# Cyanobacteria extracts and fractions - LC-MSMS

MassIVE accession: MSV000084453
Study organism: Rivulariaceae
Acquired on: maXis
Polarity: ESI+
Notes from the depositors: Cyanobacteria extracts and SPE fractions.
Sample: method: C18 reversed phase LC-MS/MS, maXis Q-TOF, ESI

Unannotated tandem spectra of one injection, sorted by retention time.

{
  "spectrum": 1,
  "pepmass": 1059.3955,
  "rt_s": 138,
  "mz_values": [500.0969,498.0984,243.0968,425.1965,1041.3848,1039.3853,499.1049,215.1012,268.1161,501.0998,227.9859,1042.3854,229.9836,1040.3888,407.1851,581.1368,259.1144,244.1001],
  "intensity_values": [1.00,0.99,0.81,0.47,0.39,0.32,0.29,0.28,0.27,0.25,0.24,0.23,0.21,0.20,0.16,0.16,0.15,0.14]
}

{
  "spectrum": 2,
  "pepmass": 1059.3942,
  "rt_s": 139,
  "mz_values": [498.0991,500.0971,243.0972,425.1971,215.1006,268.1158,1041.3848,499.1008,1039.3845,227.9854,501.1003,229.9833,259.1148,407.1857,1042.3883,1040.3898,326.1386,244.1013],
  "intensity_values": [1.00,0.98,0.81,0.51,0.43,0.32,0.32,0.32,0.30,0.26,0.26,0.22,0.22,0.18,0.17,0.17,0.14,0.14]
}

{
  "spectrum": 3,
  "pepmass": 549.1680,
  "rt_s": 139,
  "mz_values": [549.1688,227.9845,229.9839,388.0279,386.0336,371.1358,539.1640,362.1276,487.1588,540.1663,527.1559,505.1684,526.1517,275.0898,348.1313,539.6669,266.0848,540.6654],
  "intensity_values": [1.00,0.40,0.39,0.21,0.20,0.14,0.13,0.12,0.11,0.08,0.08,0.07,0.07,0.07,0.07,0.07,0.07,0.07]
}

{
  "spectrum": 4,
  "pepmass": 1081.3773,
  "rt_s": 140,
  "mz_values": [1081.3804,1079.3789,549.6672,549.1651,548.1639,550.1686,1037.3436,1063.3763,548.6711,1061.3684,540.1647,1035.3523,483.2430,447.1853,1064.3804,738.2063,386.1987],
  "intensity_values": [1.00,0.96,0.07,0.05,0.05,0.03,0.02,0.02,0.02,0.02,0.02,0.02,0.01,0.01,0.01,0.01,0.01]
}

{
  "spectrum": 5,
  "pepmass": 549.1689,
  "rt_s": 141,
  "mz_values": [549.1678,227.9848,229.9834,386.0309,388.0305,540.1620,348.1288,487.1573,362.1289,449.1454,371.1339,540.6660,539.1613,526.1589,349.1185,393.1018,527.1580,288.0986],
  "intensity_values": [1.00,0.57,0.49,0.27,0.20,0.18,0.17,0.16,0.13,0.12,0.11,0.11,0.10,0.09,0.08,0.08,0.07,0.06]
}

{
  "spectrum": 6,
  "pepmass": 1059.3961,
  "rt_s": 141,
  "mz_values": [498.0991,500.0969,243.0970,425.1962,215.1008,1041.3849,1039.3861,268.1155,499.1011,501.0987,227.9855,229.9829,259.1139,1040.3883,1042.3866,407.1856,187.1037,244.1006],
  "intensity_values": [1.00,0.92,0.86,0.45,0.40,0.36,0.31,0.30,0.28,0.24,0.22,0.19,0.19,0.19,0.18,0.14,0.13,0.12]
}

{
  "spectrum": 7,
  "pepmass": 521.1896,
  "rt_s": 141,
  "mz_values": [130.0608,229.9841,170.0756,227.9857,158.0598,268.1171,167.0601,215.0981,407.1854,243.0951,369.6860,302.1562,269.1181,298.1428,286.1261,375.0697,370.1906,259.1185],
  "intensity_values": [1.00,0.83,0.72,0.66,0.60,0.53,0.41,0.34,0.24,0.21,0.20,0.18,0.17,0.17,0.16,0.16,0.15,0.15]
}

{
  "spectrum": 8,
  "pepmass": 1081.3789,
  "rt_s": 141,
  "mz_values": [1081.3778,1079.3787,549.1693,549.6672,548.1729,550.1736,1037.3527,1063.3577,540.1661,548.6783,447.1747,1038.3616,1061.3588,209.1117,1036.3378,1064.3584,985.5205,1035.3558],
  "intensity_values": [1.00,0.91,0.10,0.05,0.02,0.02,0.02,0.02,0.02,0.02,0.02,0.02,0.01,0.01,0.01,0.01,0.01,0.01]
}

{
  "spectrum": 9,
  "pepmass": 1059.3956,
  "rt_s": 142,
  "mz_values": [498.0989,500.0968,243.0976,425.1970,215.1006,268.1148,227.9850,1041.3823,499.1023,501.0998,1039.3828,229.9841,259.1156,1040.3898,407.1853,1042.3859,187.1031,244.1014],
  "intensity_values": [1.00,0.93,0.89,0.53,0.41,0.33,0.28,0.28,0.28,0.26,0.26,0.22,0.21,0.18,0.17,0.17,0.15,0.14]
}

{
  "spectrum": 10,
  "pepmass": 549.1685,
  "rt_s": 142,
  "mz_values": [549.1678,229.9830,227.9853,386.0297,388.0285,540.1631,371.1355,348.1315,487.1560,539.1630,526.1563,527.1539,326.1160,158.0589,362.1265,275.0910,539.6662,449.1412],
  "intensity_values": [1.00,0.53,0.46,0.24,0.20,0.16,0.16,0.11,0.11,0.10,0.10,0.10,0.09,0.09,0.07,0.07,0.07,0.07]
}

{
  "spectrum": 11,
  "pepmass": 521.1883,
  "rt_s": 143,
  "mz_values": [130.0611,227.9854,158.0592,170.0765,229.9833,268.1171,298.1420,215.0992,224.0863,378.6919,407.1906,425.1974,120.0533,220.1155,250.1039,187.1069,373.0704,364.6942],
  "intensity_values": [1.00,0.93,0.86,0.78,0.77,0.45,0.36,0.34,0.34,0.31,0.21,0.21,0.19,0.19,0.18,0.18,0.17,0.16]
}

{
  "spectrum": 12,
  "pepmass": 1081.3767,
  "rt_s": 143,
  "mz_values": [1081.3783,1079.3784,549.1681,549.6684,548.1700,1061.3693,1035.3666,1037.3438,548.6693,550.1754,1063.3649,386.1993,1038.3439,554.1646,527.1604,738.2169,1039.3789],
  "intensity_values": [1.00,0.94,0.09,0.06,0.05,0.03,0.03,0.02,0.02,0.02,0.02,0.02,0.01,0.01,0.01,0.01,0.01]
}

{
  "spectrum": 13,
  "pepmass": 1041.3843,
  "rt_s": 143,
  "mz_values": [500.0966,498.0978,243.0982,215.1001,425.1977,227.9852,268.1172,259.1149,499.1026,501.0980,158.0602,581.1379,120.0546,229.9816,244.0984,407.1811,326.1385,1041.3782],
  "intensity_values": [1.00,0.97,0.91,0.67,0.52,0.38,0.37,0.36,0.35,0.34,0.27,0.21,0.16,0.16,0.15,0.15,0.15,0.15]
}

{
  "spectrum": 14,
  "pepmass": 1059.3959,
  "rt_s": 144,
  "mz_values": [498.0984,500.0974,243.0973,425.1973,215.1008,1041.3840,268.1148,1039.3854,499.1023,227.9855,501.1001,229.9836,259.1145,1040.3889,407.1864,1042.3862,187.1033,581.1383],
  "intensity_values": [1.00,0.90,0.85,0.45,0.39,0.34,0.29,0.28,0.27,0.24,0.24,0.23,0.19,0.18,0.17,0.16,0.16,0.12]
}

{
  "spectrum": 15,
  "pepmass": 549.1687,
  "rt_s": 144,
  "mz_values": [549.1681,229.9838,227.9853,388.0305,386.0314,540.1605,487.1598,539.1630,371.1344,362.1286,348.1318,527.1549,539.6650,526.1568,540.6652,326.1165,340.1155,349.1201],
  "intensity_values": [1.00,0.46,0.45,0.23,0.19,0.15,0.14,0.13,0.13,0.13,0.12,0.10,0.09,0.09,0.08,0.07,0.07,0.07]
}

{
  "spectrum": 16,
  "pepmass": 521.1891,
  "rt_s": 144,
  "mz_values": [130.0613,229.9828,170.0748,268.1153,158.0597,227.9863,298.1422,215.1027,167.0602,407.1842,378.6898,379.1932,220.1153,269.1203,120.0532,369.6880,375.0660,373.0647],
  "intensity_values": [1.00,0.62,0.57,0.54,0.54,0.47,0.27,0.26,0.21,0.21,0.18,0.16,0.16,0.14,0.14,0.13,0.13,0.12]
}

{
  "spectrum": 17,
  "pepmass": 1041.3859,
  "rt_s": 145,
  "mz_values": [243.0973,498.0977,500.0977,425.1949,268.1184,215.0998,259.1153,499.1031,324.1416,426.1990,326.1411,501.1024,120.0545,227.9841,407.1856,1037.3474,1038.3572,1041.3842],
  "intensity_values": [1.00,0.84,0.77,0.60,0.53,0.43,0.31,0.31,0.29,0.26,0.25,0.25,0.23,0.23,0.22,0.21,0.19,0.19]
}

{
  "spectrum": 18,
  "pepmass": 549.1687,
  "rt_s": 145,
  "mz_values": [549.1671,229.9835,227.9859,386.0293,388.0284,540.1641,371.1349,487.1560,362.1291,539.1631,527.1597,387.0340,275.0906,540.6624,539.6643,228.9898,526.1506,288.0976],
  "intensity_values": [1.00,0.61,0.46,0.27,0.26,0.21,0.20,0.19,0.18,0.14,0.13,0.10,0.10,0.09,0.09,0.08,0.08,0.08]
}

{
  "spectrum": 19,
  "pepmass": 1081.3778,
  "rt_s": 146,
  "mz_values": [1081.3777,1079.3798,549.1693,548.6732,1063.3757,1061.3610,1035.3516,763.7580,1064.3728,1037.3632,1038.3525,1065.3542,226.9388,956.9655,447.1787,1062.3693,549.6813],
  "intensity_values": [1.00,0.92,0.05,0.05,0.05,0.03,0.03,0.03,0.03,0.02,0.02,0.02,0.02,0.02,0.02,0.02,0.02]
}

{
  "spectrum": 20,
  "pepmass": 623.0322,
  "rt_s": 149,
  "mz_values": [623.0316,540.0029,477.9859,558.0155,475.9886,393.9624,455.9827,413.9709,331.9432,415.9662,541.0064,351.9507,289.9305,457.9804,353.9438,269.9244,291.9276,290.9145],
  "intensity_values": [1.00,0.82,0.32,0.25,0.18,0.18,0.18,0.12,0.12,0.12,0.08,0.08,0.06,0.05,0.04,0.04,0.04,0.04]
}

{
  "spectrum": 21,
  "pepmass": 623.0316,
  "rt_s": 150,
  "mz_values": [623.0313,540.0040,477.9848,558.0143,393.9629,475.9886,455.9812,413.9701,415.9666,331.9449,541.0074,351.9504,289.9303,457.9780,353.9453,269.9224,478.9815,373.9560],
  "intensity_values": [1.00,0.85,0.30,0.28,0.19,0.19,0.16,0.12,0.11,0.09,0.08,0.07,0.06,0.04,0.04,0.04,0.04,0.04]
}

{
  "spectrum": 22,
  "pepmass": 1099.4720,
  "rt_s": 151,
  "mz_values": [420.1856,1019.5191,243.0961,483.2419,421.1877,1020.5200,150.0694,317.1581,1021.5244,216.1057,215.1012,484.2419,268.1145,503.2241,295.1539,244.1016,188.1074,777.4044],
  "intensity_values": [1.00,0.48,0.33,0.30,0.27,0.26,0.18,0.12,0.11,0.11,0.10,0.09,0.08,0.08,0.08,0.07,0.07,0.06]
}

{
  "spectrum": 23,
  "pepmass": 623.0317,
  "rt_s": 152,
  "mz_values": [623.0317,540.0037,477.9846,558.0145,393.9626,475.9896,455.9826,413.9720,331.9431,415.9655,541.0053,289.9315,351.9524,457.9762,269.9229,373.9549,478.9822,352.9329],
  "intensity_values": [1.00,0.89,0.36,0.28,0.22,0.21,0.17,0.12,0.12,0.12,0.10,0.08,0.06,0.06,0.06,0.04,0.04,0.04]
}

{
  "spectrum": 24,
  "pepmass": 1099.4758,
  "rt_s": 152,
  "mz_values": [420.1852,1019.5187,243.0972,1020.5176,421.1886,483.2424,150.0682,317.1595,216.1046,215.1012,1021.5139,422.1931,295.1529,484.2458,503.2243,188.1082,777.4014,804.4003],
  "intensity_values": [1.00,0.40,0.32,0.29,0.25,0.23,0.15,0.11,0.11,0.09,0.08,0.08,0.07,0.07,0.06,0.06,0.05,0.05]
}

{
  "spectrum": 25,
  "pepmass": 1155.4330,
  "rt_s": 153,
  "mz_values": [1155.4316,1031.4335,226.9373,1013.4345,1075.5062,934.2609,579.2301,158.9430,1151.4985],
  "intensity_values": [1.00,0.07,0.05,0.04,0.04,0.03,0.03,0.02,0.02]
}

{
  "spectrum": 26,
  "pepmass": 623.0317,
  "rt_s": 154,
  "mz_values": [623.0314,540.0040,477.9847,558.0148,475.9886,393.9634,455.9828,413.9713,415.9651,541.0064,331.9443,351.9496,289.9320,457.9781,333.9406],
  "intensity_values": [1.00,0.82,0.34,0.26,0.20,0.18,0.16,0.13,0.11,0.10,0.10,0.08,0.06,0.06,0.04]
}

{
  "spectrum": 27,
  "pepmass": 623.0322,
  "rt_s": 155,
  "mz_values": [623.0319,540.0035,477.9857,558.0139,475.9900,393.9633,455.9826,413.9698,415.9666,541.0074,331.9445,351.9517,457.9786,289.9292,287.9347,290.9155,395.9594,269.9249],
  "intensity_values": [1.00,0.82,0.35,0.27,0.21,0.20,0.16,0.12,0.12,0.10,0.09,0.08,0.07,0.05,0.04,0.04,0.04,0.04]
}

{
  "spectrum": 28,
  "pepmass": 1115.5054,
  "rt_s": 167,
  "mz_values": [420.1850,368.1722,499.2717,386.1865,1035.5448,1036.5535,421.1926,243.0974,500.2743,733.3978,834.4415,215.1017,715.3798,150.0680,369.1790,295.1512,1037.5477,533.2690],
  "intensity_values": [1.00,0.90,0.77,0.55,0.42,0.36,0.25,0.22,0.21,0.17,0.16,0.16,0.16,0.13,0.13,0.11,0.10,0.10]
}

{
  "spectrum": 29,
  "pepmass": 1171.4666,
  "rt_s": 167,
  "mz_values": [1171.4611,1047.4686,644.0008,513.2859,1084.4580,1153.5198,1030.4650,158.9424,1048.4707,707.3278],
  "intensity_values": [1.00,0.04,0.03,0.02,0.02,0.02,0.02,0.02,0.02,0.02]
}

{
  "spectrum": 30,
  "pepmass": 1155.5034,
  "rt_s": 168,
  "mz_values": [1075.5414,1057.5325,1076.5337,1058.5408,1077.5519,1059.5359,1078.5424,226.9321,880.5628,644.0172,90.9504],
  "intensity_values": [1.00,0.66,0.63,0.47,0.22,0.21,0.08,0.08,0.07,0.05,0.04]
}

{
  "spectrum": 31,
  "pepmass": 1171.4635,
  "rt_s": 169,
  "mz_values": [1171.4622,1090.5430,1093.4851,1057.5349,1089.5536,1030.4792,1047.4642,1153.4413,1091.5457,382.1868,644.0127,1053.4819,1076.4532,1158.5896,1029.4669,1094.4763],
  "intensity_values": [1.00,0.06,0.06,0.05,0.04,0.04,0.04,0.04,0.04,0.03,0.03,0.03,0.03,0.03,0.03,0.03]
}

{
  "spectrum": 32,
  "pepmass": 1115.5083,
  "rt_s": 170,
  "mz_values": [420.1867,499.2740,368.1747,1035.5438,1036.5551,834.4401,386.1877,243.0965,421.1886,500.2744,1037.5532,733.4007,715.3788,835.4498,295.1536,533.2738,369.1731,150.0707],
  "intensity_values": [1.00,0.76,0.39,0.34,0.29,0.28,0.26,0.25,0.20,0.20,0.15,0.14,0.12,0.11,0.10,0.10,0.10,0.08]
}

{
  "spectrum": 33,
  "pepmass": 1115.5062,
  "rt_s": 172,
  "mz_values": [420.1841,499.2716,1035.5509,368.1733,386.1839,243.0967,1036.5560,834.4439,500.2774,421.1909,733.3944,369.1752,1037.5533,835.4463,533.2708,734.3919,481.2602,150.0668],
  "intensity_values": [1.00,1.00,0.62,0.60,0.47,0.45,0.35,0.34,0.31,0.30,0.21,0.17,0.16,0.15,0.15,0.13,0.12,0.11]
}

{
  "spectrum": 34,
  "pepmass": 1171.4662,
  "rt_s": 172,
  "mz_values": [1171.4674,1093.4923,1094.4651,1047.4725,1048.4875,1169.4750,1167.4962,1075.4568,1077.5028,1044.4872,880.5351,1149.3556,1076.4802,435.2173,919.6018,1045.5101,1029.4382,1090.5614],
  "intensity_values": [1.00,0.06,0.05,0.05,0.05,0.04,0.04,0.03,0.03,0.02,0.02,0.02,0.02,0.02,0.02,0.02,0.02,0.02]
}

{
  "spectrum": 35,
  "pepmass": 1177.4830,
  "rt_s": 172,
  "mz_values": [1177.4846,1173.4700,1174.4784,1175.4630,1136.4679,1135.4780,1077.5054,1157.4655,1137.4694,1158.4884,1094.4502,1161.4814,1096.4584,1095.4855,1079.5117,1054.5000,1075.4808,1078.5062],
  "intensity_values": [1.00,0.37,0.34,0.21,0.19,0.18,0.11,0.11,0.08,0.08,0.08,0.07,0.07,0.07,0.06,0.06,0.05,0.05]
}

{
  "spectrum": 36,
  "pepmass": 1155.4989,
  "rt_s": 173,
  "mz_values": [1152.4998,1151.4940,1153.4987,1075.5518,1076.5393,1155.4884,1057.5312,1077.5488,1058.5372,1059.5371,1028.5197,1027.5078,1055.5691,1037.5626,1039.5341,995.5049,1133.4756,1073.5376],
  "intensity_values": [1.00,0.78,0.48,0.14,0.09,0.08,0.08,0.06,0.05,0.05,0.05,0.04,0.04,0.03,0.03,0.03,0.02,0.02]
}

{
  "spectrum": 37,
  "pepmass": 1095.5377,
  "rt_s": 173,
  "mz_values": [513.2880,386.1994,382.1894,1015.5777,400.2010,1016.5818,209.1106,514.2906,699.4095,387.2028,383.1926,800.4571,216.1058,1017.5881,499.2889,188.1088,295.1539,150.0681],
  "intensity_values": [1.00,0.92,0.79,0.54,0.48,0.34,0.29,0.25,0.22,0.22,0.16,0.14,0.12,0.11,0.11,0.10,0.10,0.09]
}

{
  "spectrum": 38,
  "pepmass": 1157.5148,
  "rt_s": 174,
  "mz_values": [1157.5107,1153.4990,1154.5012,1155.4956,1057.5477,1033.5277,1039.5331,1077.5538,1151.4924,1058.5518,1075.5399,1139.5177,1060.5576,1152.4938,1078.5555,1059.5557,1013.5212,1155.4269],
  "intensity_values": [1.00,0.30,0.23,0.08,0.08,0.07,0.06,0.05,0.05,0.04,0.04,0.03,0.03,0.03,0.03,0.03,0.03,0.02]
}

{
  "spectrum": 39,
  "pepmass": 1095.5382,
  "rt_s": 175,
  "mz_values": [386.1993,513.2888,382.1897,400.2001,1015.5803,1016.5834,514.2917,209.1116,699.4096,387.2032,383.1923,800.4641,216.1057,499.2873,150.0685,181.1133,1017.5842,401.2026],
  "intensity_values": [1.00,0.86,0.78,0.50,0.47,0.33,0.29,0.27,0.20,0.20,0.16,0.13,0.13,0.12,0.12,0.11,0.10,0.10]
}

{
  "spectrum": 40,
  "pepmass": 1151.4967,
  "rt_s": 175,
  "mz_values": [1151.4979,1075.5385,1027.5067,1028.5054,243.0969,1057.5447,986.9278,1029.5148,1133.4653,1107.4639,1039.5408,1076.5331,738.3746,1134.4966,1033.5260,1055.5603,1055.6110,995.5136],
  "intensity_values": [1.00,0.03,0.02,0.02,0.02,0.01,0.01,0.01,0.01,0.01,0.01,0.01,0.01,0.01,0.01,0.01,0.01,0.01]
}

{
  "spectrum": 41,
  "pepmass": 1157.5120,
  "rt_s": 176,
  "mz_values": [1157.5110,1154.5050,1153.4973,1155.4941,1057.5428,1075.5352,1031.2888,1077.5919,1076.5621,309.2090,1139.5211,226.9384,1059.5214,1076.4629,1034.5209,1058.5692,1130.7369,523.2474],
  "intensity_values": [1.00,0.23,0.18,0.17,0.11,0.09,0.07,0.06,0.06,0.04,0.04,0.04,0.04,0.04,0.04,0.04,0.04,0.03]
}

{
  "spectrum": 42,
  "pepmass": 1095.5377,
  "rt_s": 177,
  "mz_values": [386.1994,513.2865,382.1884,1015.5809,400.1999,1016.5826,514.2894,209.1131,387.2025,383.1973,699.4099,800.4572,274.1288,401.2034,216.1066,1017.5842,681.4056,188.1085],
  "intensity_values": [1.00,0.92,0.89,0.60,0.45,0.37,0.35,0.24,0.23,0.22,0.20,0.16,0.15,0.13,0.12,0.12,0.11,0.10]
}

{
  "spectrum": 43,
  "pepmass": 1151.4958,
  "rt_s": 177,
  "mz_values": [1151.4962,1057.5245,1075.5398,90.9436,400.2027,644.0151],
  "intensity_values": [1.00,0.06,0.04,0.04,0.04,0.04]
}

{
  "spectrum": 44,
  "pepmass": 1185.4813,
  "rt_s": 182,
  "mz_values": [1185.4795,1061.4956,1062.4961,1089.5521,1141.4395,1105.5402,1167.4709,1103.4607,1090.5544,1071.5355,1088.5155,1107.5679,1111.5056,1091.5725,1063.5133,975.9787,894.5623,1104.4454],
  "intensity_values": [1.00,0.05,0.03,0.02,0.02,0.02,0.02,0.01,0.01,0.01,0.01,0.01,0.01,0.01,0.01,0.01,0.01,0.01]
}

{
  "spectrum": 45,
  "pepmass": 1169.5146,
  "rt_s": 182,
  "mz_values": [1089.5591,1071.5455,1090.5590,1072.5498,1091.5582,1073.5575,1092.5685,1037.3361,1039.3461,1074.5443,158.9446,862.9864,1090.4484,644.0125,1045.5117,215.1000],
  "intensity_values": [1.00,0.82,0.49,0.41,0.21,0.12,0.04,0.04,0.04,0.03,0.03,0.03,0.03,0.03,0.03,0.03]
}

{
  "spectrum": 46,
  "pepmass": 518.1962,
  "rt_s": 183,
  "mz_values": [518.1970,184.0325,342.0811,186.0298,459.6550,509.1895,496.1772,340.1314,497.1824,460.1543,515.1909,142.0642,363.1320,185.0328,170.0748,354.1289,245.0839,344.0782],
  "intensity_values": [1.00,0.85,0.38,0.35,0.26,0.23,0.22,0.22,0.19,0.19,0.18,0.18,0.18,0.17,0.16,0.15,0.15,0.15]
}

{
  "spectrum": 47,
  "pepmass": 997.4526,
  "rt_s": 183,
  "mz_values": [454.1478,243.0983,409.2025,456.1449,215.1005,455.1516,979.4346,184.0330,980.4474,268.1157,244.0999,981.4395,308.1507,326.1467,537.1838,410.2031,457.1469,120.0555],
  "intensity_values": [1.00,0.49,0.34,0.33,0.30,0.23,0.22,0.21,0.20,0.19,0.11,0.11,0.09,0.09,0.09,0.08,0.08,0.08]
}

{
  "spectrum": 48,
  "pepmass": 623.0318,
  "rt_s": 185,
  "mz_values": [623.0320,540.0044,477.9849,558.0152,393.9632,475.9897,455.9809,413.9702,415.9666,331.9429,541.0062,351.9509,289.9306,457.9812,269.9226,291.9262,353.9454,290.9150],
  "intensity_values": [1.00,0.76,0.30,0.28,0.18,0.17,0.15,0.11,0.10,0.10,0.09,0.08,0.06,0.05,0.04,0.04,0.04,0.04]
}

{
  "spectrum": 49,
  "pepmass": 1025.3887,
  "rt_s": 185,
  "mz_values": [409.2010,268.1150,243.1156,308.1483,498.0992,500.0974,410.2040,142.0619,326.1417,167.0602,583.1365,391.1890,298.1430,581.1411,269.1176,651.3146,215.1014,908.3040],
  "intensity_values": [1.00,0.68,0.32,0.26,0.25,0.22,0.20,0.19,0.18,0.16,0.16,0.15,0.13,0.12,0.11,0.10,0.09,0.07]
}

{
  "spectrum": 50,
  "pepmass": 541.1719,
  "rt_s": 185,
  "mz_values": [229.9840,227.9867,388.0287,532.1674,531.1657,280.0995,515.1895,386.0283,354.1284,541.1708,363.1340,531.6637,532.6658,516.1899,482.1277,389.0299,340.1323,258.0845],
  "intensity_values": [1.00,0.94,0.57,0.56,0.56,0.51,0.50,0.46,0.39,0.35,0.33,0.30,0.26,0.23,0.19,0.18,0.17,0.16]
}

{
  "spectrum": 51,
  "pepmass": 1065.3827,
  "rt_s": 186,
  "mz_values": [1063.3837,1065.3829,1047.3744,1045.3674,1046.3772,1048.3755,1049.3690,453.2267,268.1148,287.1441,243.0970,186.0945,709.3150,326.1361,946.3049,948.2969,352.1795,498.0966],
  "intensity_values": [1.00,0.92,0.35,0.35,0.17,0.15,0.11,0.11,0.10,0.09,0.07,0.06,0.05,0.05,0.05,0.05,0.04,0.04]
}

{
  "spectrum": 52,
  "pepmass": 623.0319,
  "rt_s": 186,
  "mz_values": [623.0315,540.0036,477.9845,558.0145,393.9637,455.9805,475.9880,413.9690,415.9661,541.0066,331.9429,351.9507,289.9305,457.9795,353.9467,395.9617,291.9265,333.9391],
  "intensity_values": [1.00,0.80,0.32,0.23,0.21,0.18,0.17,0.12,0.11,0.11,0.10,0.09,0.07,0.06,0.04,0.04,0.04,0.04]
}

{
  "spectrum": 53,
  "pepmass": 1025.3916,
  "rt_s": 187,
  "mz_values": [409.2008,268.1151,243.1180,498.0980,326.1412,308.1502,500.0967,142.0615,269.1176,391.1888,410.2042,215.0999,581.1446,583.1308,167.0599,244.1210,908.3068,327.1394],
  "intensity_values": [1.00,0.75,0.63,0.30,0.28,0.28,0.26,0.23,0.21,0.16,0.16,0.15,0.13,0.12,0.12,0.10,0.10,0.09]
}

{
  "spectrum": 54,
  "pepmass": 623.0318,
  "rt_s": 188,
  "mz_values": [623.0314,540.0034,477.9853,558.0145,475.9901,393.9627,455.9830,415.9645,413.9699,331.9441,541.0074,351.9497,289.9305,478.9839,395.9573,373.9574,353.9471,457.9819],
  "intensity_values": [1.00,0.85,0.33,0.26,0.19,0.16,0.15,0.11,0.10,0.10,0.09,0.07,0.06,0.04,0.04,0.04,0.04,0.04]
}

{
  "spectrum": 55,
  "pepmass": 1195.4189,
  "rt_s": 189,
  "mz_values": [499.2717,368.1736,386.1844,498.0978,500.0988,1114.4637,1113.4557,1115.4556,243.0974,500.2762,912.3597,914.3538,1116.4557,1192.4854,499.1015,813.3036,369.1775,811.3058],
  "intensity_values": [1.00,0.74,0.63,0.38,0.32,0.27,0.25,0.25,0.22,0.20,0.19,0.17,0.15,0.15,0.13,0.13,0.12,0.12]
}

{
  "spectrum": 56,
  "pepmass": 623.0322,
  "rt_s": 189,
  "mz_values": [623.0314,540.0040,477.9844,558.0151,475.9901,393.9637,455.9816,415.9659,413.9721,331.9428,541.0074,351.9495,457.9778,289.9308,395.9581,353.9485,333.9396,329.9471],
  "intensity_values": [1.00,0.82,0.34,0.25,0.18,0.18,0.16,0.13,0.12,0.10,0.08,0.06,0.06,0.05,0.04,0.04,0.04,0.04]
}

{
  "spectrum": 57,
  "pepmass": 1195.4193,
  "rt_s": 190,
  "mz_values": [499.2722,368.1727,498.0985,500.0980,386.1842,243.0975,1115.4540,1113.4602,912.3566,1114.4628,811.3052,1116.4578,369.1753,500.2796,813.3027,914.3534,499.0982,215.1028],
  "intensity_values": [1.00,0.56,0.49,0.43,0.37,0.30,0.29,0.25,0.24,0.20,0.16,0.16,0.15,0.14,0.13,0.11,0.11,0.10]
}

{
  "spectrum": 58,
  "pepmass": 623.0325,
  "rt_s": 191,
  "mz_values": [623.0314,540.0035,477.9848,558.0131,393.9629,475.9895,455.9817,415.9659,413.9695,331.9431,351.9509,541.0058,457.9782,289.9308,269.9232,373.9571,559.0181,353.9472],
  "intensity_values": [1.00,0.78,0.30,0.26,0.17,0.17,0.16,0.12,0.11,0.10,0.08,0.07,0.05,0.04,0.04,0.04,0.04,0.04]
}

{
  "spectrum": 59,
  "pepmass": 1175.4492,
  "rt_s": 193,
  "mz_values": [382.1897,513.2874,400.2016,464.1124,466.1105,514.2917,209.1102,1095.4885,1093.4905,383.1946,1094.4940,1096.4963,777.3243,465.1183,779.3227,401.2040,188.1081,778.3261],
  "intensity_values": [1.00,0.96,0.47,0.47,0.41,0.29,0.22,0.20,0.20,0.20,0.15,0.15,0.13,0.13,0.11,0.10,0.10,0.08]
}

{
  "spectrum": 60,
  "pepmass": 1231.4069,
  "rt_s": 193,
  "mz_values": [1231.4038,1229.4092,1135.4673,168.0837,1228.4404,400.2004,1155.4673,1154.4677,212.0737,1153.4672,1227.4513,1111.4370,750.2498,1107.4060,1137.4607,1105.4243,1031.5343,1117.4735],
  "intensity_values": [1.00,0.90,0.06,0.05,0.05,0.04,0.04,0.04,0.04,0.04,0.03,0.03,0.03,0.03,0.03,0.03,0.03,0.02]
}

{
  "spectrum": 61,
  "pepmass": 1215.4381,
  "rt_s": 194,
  "mz_values": [1133.4849,1135.4913,1115.4791,1136.4918,1134.4957,1116.4817,1117.4731,1137.4854,1118.4567,308.1516,439.2502,1095.4482,607.2100,1020.4751,336.0954,919.4191,920.4268,1162.5383],
  "intensity_values": [1.00,0.93,0.49,0.46,0.36,0.30,0.24,0.17,0.15,0.11,0.10,0.09,0.09,0.09,0.08,0.08,0.08,0.08]
}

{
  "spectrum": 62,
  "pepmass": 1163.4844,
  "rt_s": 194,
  "mz_values": [513.2889,382.1886,454.1480,400.2004,1083.5259,514.2924,1084.5327,243.0974,1085.5201,456.1445,383.1925,767.3592,216.1049,455.1537,768.3616,401.2014,495.2771,188.1092],
  "intensity_values": [1.00,0.97,0.54,0.46,0.26,0.22,0.22,0.21,0.20,0.20,0.18,0.17,0.13,0.12,0.11,0.11,0.10,0.10]
}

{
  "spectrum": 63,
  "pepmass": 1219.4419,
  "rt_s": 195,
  "mz_values": [1219.4391,1136.4796,1135.4808,1117.4797,382.1873,1137.4915,1107.4772,513.2863,1123.5172,1101.4706,1118.4713,1097.4579,1095.4501,514.0931,1141.4995,1139.4503,400.1956,1124.5353],
  "intensity_values": [1.00,0.07,0.06,0.05,0.04,0.04,0.03,0.03,0.03,0.03,0.02,0.02,0.02,0.02,0.02,0.02,0.02,0.02]
}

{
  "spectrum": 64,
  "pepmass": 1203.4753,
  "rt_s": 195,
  "mz_values": [1123.5233,1105.5100,1125.5173,1124.5237,1107.5081,1126.5269,1106.5057,1108.5067,513.2836,436.2385,382.1895,400.2003,1109.5242,168.0773,251.1273,243.0945,498.1035,244.0991],
  "intensity_values": [1.00,0.53,0.51,0.50,0.36,0.34,0.29,0.11,0.07,0.07,0.06,0.06,0.06,0.05,0.05,0.04,0.04,0.04]
}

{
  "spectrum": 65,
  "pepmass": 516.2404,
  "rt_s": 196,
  "mz_values": [150.0684,308.1162,507.2289,516.2407,507.7341,355.1575,457.6957,309.1183,369.1535,458.1944,295.1262,369.6579,508.2333,449.1834,405.1711,466.7033,378.6589,304.1287],
  "intensity_values": [1.00,0.88,0.74,0.58,0.31,0.24,0.18,0.16,0.15,0.13,0.10,0.10,0.09,0.08,0.08,0.08,0.08,0.08]
}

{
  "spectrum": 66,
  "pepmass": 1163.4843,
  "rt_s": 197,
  "mz_values": [513.2883,382.1913,454.1530,243.0990,1083.5441,514.2916,1084.5267,400.1992,456.1491,767.3535,216.1053,768.3550,383.1965,188.1098,1085.5295,457.1538,1086.5254,455.1480],
  "intensity_values": [1.00,0.73,0.43,0.28,0.24,0.23,0.19,0.18,0.18,0.17,0.16,0.14,0.13,0.12,0.12,0.11,0.11,0.11]
}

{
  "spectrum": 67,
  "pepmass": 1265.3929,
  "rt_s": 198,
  "mz_values": [1265.3912,1263.3926,1141.4114,1139.4131,1169.4742,1151.4475,1140.4121,1167.4658,1149.4592,1170.4642,1152.4573,1142.4065,1147.4205,1168.4724,1189.4392,1185.4369,1121.4121,1184.4475],
  "intensity_values": [1.00,0.87,0.04,0.04,0.03,0.03,0.03,0.02,0.02,0.02,0.02,0.01,0.01,0.01,0.01,0.01,0.01,0.01]
}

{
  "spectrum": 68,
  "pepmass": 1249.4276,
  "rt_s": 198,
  "mz_values": [1169.4702,1167.4689,1151.4557,1170.4727,1168.4709,1149.4619,1152.4640,1150.4586,1171.4764,1153.4642,1249.4175,382.1882,1172.4752,513.2899,1247.4105,1125.4449,1154.4576,1129.4963],
  "intensity_values": [1.00,0.89,0.64,0.60,0.58,0.54,0.33,0.32,0.15,0.11,0.05,0.05,0.05,0.05,0.03,0.03,0.02,0.02]
}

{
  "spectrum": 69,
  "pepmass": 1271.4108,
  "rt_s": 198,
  "mz_values": [1271.4095,1269.4080,1267.3967,1268.4004,1171.4524,1265.4053,1145.4316,1151.4362,1191.4467,1192.4559,1189.4584,1266.3881,1147.4401,1146.4207,1169.4471,1190.4436,1253.4017,1152.4481],
  "intensity_values": [1.00,0.98,0.26,0.23,0.08,0.08,0.06,0.06,0.06,0.06,0.06,0.05,0.05,0.05,0.05,0.04,0.04,0.04]
}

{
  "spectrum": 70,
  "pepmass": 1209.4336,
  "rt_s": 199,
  "mz_values": [513.2885,382.1895,400.2014,498.0990,500.0980,243.0977,514.2917,1127.4751,1129.4772,383.1909,188.1083,216.1042,499.1021,811.3083,1130.4797,1128.4750,813.3047,215.1010],
  "intensity_values": [1.00,0.97,0.54,0.39,0.36,0.28,0.25,0.23,0.22,0.20,0.16,0.15,0.14,0.13,0.13,0.12,0.12,0.10]
}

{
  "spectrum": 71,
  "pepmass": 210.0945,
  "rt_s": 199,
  "mz_values": [137.0355,164.0859,133.0395,109.0384,149.0616,134.0410,84.9296,138.0396,105.0419,135.0568,161.0376,103.0264,123.0568,165.0890,110.0425,117.0318,121.0372,91.0255],
  "intensity_values": [1.00,0.48,0.47,0.45,0.24,0.21,0.18,0.15,0.15,0.14,0.12,0.11,0.10,0.10,0.09,0.09,0.09,0.08]
}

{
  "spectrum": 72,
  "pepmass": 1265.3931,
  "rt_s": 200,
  "mz_values": [1265.3916,1263.3927,644.0103,1141.4050,1149.4617,1140.4055,1139.4357,1139.4055,1153.4360,1167.4452,1168.4711,1170.4783,1152.4572,1189.4354,1191.4481,1142.4073,1169.4397,1263.2163],
  "intensity_values": [1.00,0.83,0.05,0.04,0.02,0.02,0.02,0.02,0.02,0.02,0.02,0.02,0.01,0.01,0.01,0.01,0.01,0.01]
}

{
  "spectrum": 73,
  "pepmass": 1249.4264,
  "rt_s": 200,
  "mz_values": [1169.4688,1167.4680,1151.4576,1170.4673,1168.4736,1149.4590,1152.4609,1150.4606,1153.4684,1171.4738,1172.4703,1247.4128,513.2839,352.1837,1173.4774,602.3220,1150.3182,1142.1403],
  "intensity_values": [1.00,0.91,0.67,0.60,0.57,0.47,0.35,0.30,0.16,0.11,0.06,0.05,0.05,0.05,0.04,0.04,0.03,0.03]
}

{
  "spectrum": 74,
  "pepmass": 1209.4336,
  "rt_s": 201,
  "mz_values": [382.1896,513.2882,400.2003,498.0992,243.0974,500.0979,1129.4735,216.1057,514.2906,383.1942,1127.4763,813.3071,188.1093,1128.4862,811.3083,495.2776,1130.4779,912.3517],
  "intensity_values": [1.00,0.90,0.54,0.37,0.32,0.31,0.26,0.21,0.20,0.19,0.17,0.15,0.14,0.12,0.10,0.10,0.09,0.08]
}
